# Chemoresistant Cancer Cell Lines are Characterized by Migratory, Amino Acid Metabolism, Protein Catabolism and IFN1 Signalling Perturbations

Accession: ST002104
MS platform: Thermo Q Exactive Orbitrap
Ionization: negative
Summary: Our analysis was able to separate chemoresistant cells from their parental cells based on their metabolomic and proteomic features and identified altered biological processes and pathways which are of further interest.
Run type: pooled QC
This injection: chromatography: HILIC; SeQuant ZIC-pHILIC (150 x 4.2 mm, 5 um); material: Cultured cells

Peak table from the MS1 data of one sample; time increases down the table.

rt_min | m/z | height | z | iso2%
14.57 | 389.016 | 4.6e5 | - | -
14.57 | 493.901 | 4.2e5 | - | -
14.57 | 491.080 | 4.1e5 | - | -
14.57 | 238.947 | 4.1e5 | - | -
14.57 | 284.982 | 3.9e5 | - | -
14.59 | 412.040 | 1.3e6 | - | -
14.59 | 157.036 | 1.3e6 | - | -
14.59 | 489.302 | 1.3e6 | - | -
14.59 | 128.972 | 1.2e6 | - | -
14.59 | 369.986 | 9.4e5 | 1 | 65
14.59 | 447.969 | 8.8e5 | - | -
14.59 | 173.831 | 8.7e5 | - | -
14.59 | 255.912 | 8.5e5 | - | -
14.59 | 183.491 | 7.1e5 | - | -
14.59 | 431.978 | 7.0e5 | - | -
14.59 | 444.978 | 6.0e5 | - | -
14.59 | 247.901 | 5.7e5 | - | -
14.59 | 154.027 | 5.0e5 | - | -
14.59 | 715.471 | 5.0e5 | - | -
14.59 | 394.004 | 4.4e5 | - | -
14.59 | 255.950 | 4.2e5 | - | -
14.59 | 552.084 | 4.0e5 | - | -
14.60 | 354.858 | 1.9e6 | - | -
14.60 | 272.088 | 1.7e6 | - | -
14.60 | 477.986 | 1.6e6 | - | -
14.60 | 367.989 | 1.4e6 | - | -
14.60 | 176.825 | 1.4e6 | - | -
14.60 | 253.914 | 1.2e6 | - | -
14.60 | 251.917 | 1.0e6 | - | -
14.60 | 619.926 | 5.9e5 | - | -
14.60 | 621.846 | 4.5e5 | - | -
14.60 | 515.884 | 4.4e5 | - | -
14.60 | 397.890 | 4.0e5 | - | -
14.60 | 446.104 | 3.9e5 | - | -
14.60 | 353.864 | 3.7e5 | - | -
14.62 | 498.817 | 1.1e6 | - | -
14.62 | 491.980 | 8.2e5 | - | -
14.62 | 635.141 | 8.1e5 | - | -
14.62 | 525.912 | 6.6e5 | - | -
14.62 | 468.129 | 6.6e5 | - | -
